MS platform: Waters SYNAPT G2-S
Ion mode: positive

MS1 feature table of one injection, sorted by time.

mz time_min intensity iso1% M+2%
114.893 17.17 5.7e2 - -
368.425 17.17 3.5e2 - -
429.238 17.17 3.3e2 - -
209.153 17.18 5.6e2 - -
570.596 17.18 5.3e2 - -
226.178 17.18 4.8e2 - -
363.370 17.18 3.9e2 - -
571.601 17.18 3.7e2 - -
214.253 17.18 3.5e2 - -
779.147 17.20 1.5e3 - -
139.915 17.20 6.8e2 - -
160.901 17.20 4.7e2 - -
402.097 17.20 3.8e2 - -
502.496 17.20 3.7e2 - -
209.155 17.23 3.6e2 - -
143.040 17.25 6.5e2 - -
802.250 17.25 4.9e2 - -
178.874 17.26 3.8e2 - -
688.202 17.28 1.0e3 51 -
416.035 17.45 4.1e2 - -
214.252 17.47 3.6e2 - -
504.105 17.47 3.4e2 50 -
284.046 17.50 3.5e2 - -
780.163 17.52 3.5e2 - -
230.248 17.53 6.8e2 - -
801.257 17.55 3.6e2 - -
726.227 17.57 3.5e2 - -
111.092 17.58 5.0e2 - -
209.172 17.58 3.4e2 - -
802.244 17.62 7.7e2 - -
803.234 17.62 4.6e2 - -
160.901 17.65 5.6e2 - -
688.201 17.70 1.0e3 - -
133.063 17.70 5.6e2 - -
762.225 17.70 5.1e2 - -
801.243 17.72 1.5e3 41 23
837.242 17.72 3.9e2 - -
227.012 17.72 3.5e2 - -
279.092 17.74 7.9e2 - -
356.069 17.78 4.3e2 - -
182.190 17.84 4.9e2 - -
285.042 17.85 9.3e2 - -
112.896 17.85 8.5e2 - -
522.595 17.87 3.3e2 - -
633.110 17.89 6.6e2 - -
781.134 17.90 4.3e2 - -
782.157 17.92 3.2e2 - -
422.471 17.94 5.1e2 - -
725.226 17.97 6.4e2 47 -
368.422 17.97 3.3e2 - -
781.147 17.99 1.5e3 - -
460.477 18.04 4.6e2 - -
474.464 18.04 3.7e2 - -
528.512 18.05 5.5e2 - -
188.176 18.05 4.2e2 - -
631.111 18.07 1.2e3 - -
142.047 18.09 4.1e2 - -
503.108 18.09 4.1e2 - -
502.496 18.10 3.7e2 - -
782.147 18.12 8.3e2 - -
415.036 18.12 4.7e2 - -
763.212 18.12 3.6e2 - -
360.953 18.12 3.4e2 - -
708.127 18.14 7.1e2 42 29
632.111 18.14 6.0e2 - -
762.226 18.14 5.2e2 - -
614.176 18.14 5.1e2 - -
557.093 18.14 3.3e2 - -
488.508 18.16 3.8e2 - -
725.230 18.16 3.5e2 - -
631.116 18.19 7.6e2 - -
141.051 18.19 6.7e2 - -
802.254 18.19 3.5e2 - -
335.341 18.21 4.1e2 - -
706.130 18.24 1.5e3 - -
528.515 18.24 4.3e2 - -
324.984 18.24 3.4e2 - -
801.251 18.26 7.1e2 - -
538.156 18.26 3.4e2 - -
201.071 18.28 5.7e2 - -
570.595 18.28 5.3e2 - -
123.041 18.30 7.0e2 - -
262.976 18.30 4.7e2 - -
365.156 18.30 3.8e2 - -
203.064 18.30 3.3e2 - -
100.024 18.32 5.8e2 - -
348.325 18.32 3.5e2 - -
727.223 18.32 3.4e2 - -
243.019 18.34 1.3e3 - -
376.356 18.34 4.5e2 - -
406.985 18.34 3.3e2 - -
244.019 18.36 4.2e2 - -
439.171 18.37 1.3e3 - -
136.940 18.39 4.8e2 - -
326.965 18.39 3.3e2 - -
707.128 18.41 1.7e3 - -
182.998 18.41 1.0e3 - -
762.205 18.41 5.0e2 - -
367.019 18.42 1.2e3 - -
325.014 18.42 3.3e2 - -
